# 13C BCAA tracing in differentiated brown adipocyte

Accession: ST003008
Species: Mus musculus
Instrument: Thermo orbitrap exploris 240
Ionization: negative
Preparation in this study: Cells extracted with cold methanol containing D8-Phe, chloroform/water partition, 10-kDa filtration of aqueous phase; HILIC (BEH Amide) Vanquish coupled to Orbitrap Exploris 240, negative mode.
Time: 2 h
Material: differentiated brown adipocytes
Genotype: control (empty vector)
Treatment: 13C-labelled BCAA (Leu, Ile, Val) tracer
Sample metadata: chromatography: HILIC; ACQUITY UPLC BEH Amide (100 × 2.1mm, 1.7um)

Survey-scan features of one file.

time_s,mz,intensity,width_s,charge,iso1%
498,314.9760,1.6e5,2,-,-
498,353.0038,1.2e5,2,-,-
498,366.9833,8.4e4,3,-,-
498,402.0107,8.0e4,3,-,-
498,202.0739,7.9e4,5,-,-
499,527.9709,8.3e5,4,1,10
499,112.9856,8.2e5,15,-,-
499,217.0030,5.8e5,18,-,-
499,201.0255,5.6e5,45,1,7
499,587.9793,5.2e5,4,1,24
499,121.0885,2.8e5,19,-,-
499,263.4754,2.3e5,3,-,-
499,293.4861,2.1e5,4,-,-
499,549.9527,1.8e5,5,-,-
499,609.9613,1.7e5,4,1,26
499,516.9734,1.5e5,2,-,-
499,603.9563,1.3e5,4,-,-
499,273.0019,1.2e5,3,-,-
499,625.9481,8.8e4,4,-,-
499,625.9363,8.5e4,3,-,-
499,458.0118,7.5e4,2,-,-
499,324.9734,7.1e4,6,-,-
500,576.0277,1.5e5,3,-,-
500,164.0214,9.1e4,7,-,-
501,136.9645,7.2e5,11,-,-
501,96.9696,6.4e5,12,-,-
501,312.9190,4.3e5,3,-,-
501,408.9577,2.2e5,3,-,-
501,422.0873,2.0e5,2,-,-
501,594.0384,1.2e5,3,-,-
501,256.9234,7.3e4,3,-,-
502,400.9555,1.3e5,3,-,-
502,235.9536,2.7e5,4,-,-
502,521.9836,2.6e5,5,-,-
502,259.0225,1.9e5,4,-,-
502,256.9705,1.3e5,3,-,-
503,313.9240,2.8e5,4,-,-
503,353.0024,8.7e4,3,-,-
503,202.0726,7.1e4,20,-,-
503,494.9724,7.0e4,3,-,-
504,333.0288,8.7e4,3,-,-
505,611.1449,1.0e6,4,1,23
505,372.9606,5.4e5,4,-,-
505,520.9995,5.1e5,4,1,8
505,502.9889,4.4e5,4,-,-
505,305.0689,3.3e5,4,2,20
505,503.9728,3.3e5,4,-,-
505,504.9434,1.9e5,3,-,-
505,633.1270,1.8e5,4,-,-
505,667.0650,1.7e5,3,-,-
505,179.0381,1.6e5,11,-,-
505,564.9520,1.2e5,2,-,-
505,542.9815,1.0e5,4,-,-
505,394.9425,1.0e5,3,-,-
505,602.9902,8.8e4,4,-,-
506,242.0800,9.4e5,10,1,7
506,410.9733,2.7e5,2,-,-
506,373.9445,1.7e5,3,-,-
506,455.9963,9.9e4,3,-,-
507,298.9130,6.7e5,3,-,-
507,168.0431,3.5e5,10,-,-
507,316.9236,3.4e5,3,-,-
507,518.9838,1.8e5,9,-,-
507,174.9374,1.1e5,9,-,-
507,291.9630,8.2e4,4,-,-
507,143.9157,8.0e4,19,-,-
507,324.0832,7.2e4,11,-,-
507,96.9601,4.8e5,11,-,-
507,270.9255,1.2e5,10,-,-
507,372.9128,1.0e5,3,-,-
507,280.0357,7.0e4,10,-,-
508,481.9772,3.2e5,4,-,-
508,479.9617,2.0e5,6,-,-
508,497.9723,1.9e5,4,-,-
508,495.9566,1.1e5,5,-,-
508,480.9459,1.0e5,3,-,-
508,519.9545,7.0e4,4,-,-
509,87.0087,2.1e5,100,-,-
509,371.9740,1.1e5,20,-,-
509,274.8724,9.7e4,16,-,-
510,234.9138,1.8e5,11,-,-
510,346.9335,1.5e5,3,-,-
510,432.9691,1.0e5,3,-,-
510,537.9784,9.9e4,4,-,-
510,328.9236,8.9e4,4,-,-
510,254.9135,7.4e4,18,-,-
511,314.9080,8.4e5,3,-,-
511,323.9893,4.6e5,4,-,-
511,196.8949,1.6e5,19,-,-
511,383.9555,8.1e4,3,-,-
511,153.9910,7.0e4,17,-,-
511,195.9058,7.1e5,13,-,-
511,338.9883,4.6e5,6,1,7
511,372.9704,4.0e5,20,1,10
511,252.9243,3.7e5,12,-,-
511,322.9577,3.5e5,3,-,-
511,388.9068,2.7e5,6,1,16
511,176.9359,2.1e5,4,-,-
511,353.9993,2.0e5,4,-,-
511,336.8900,1.2e5,3,-,-
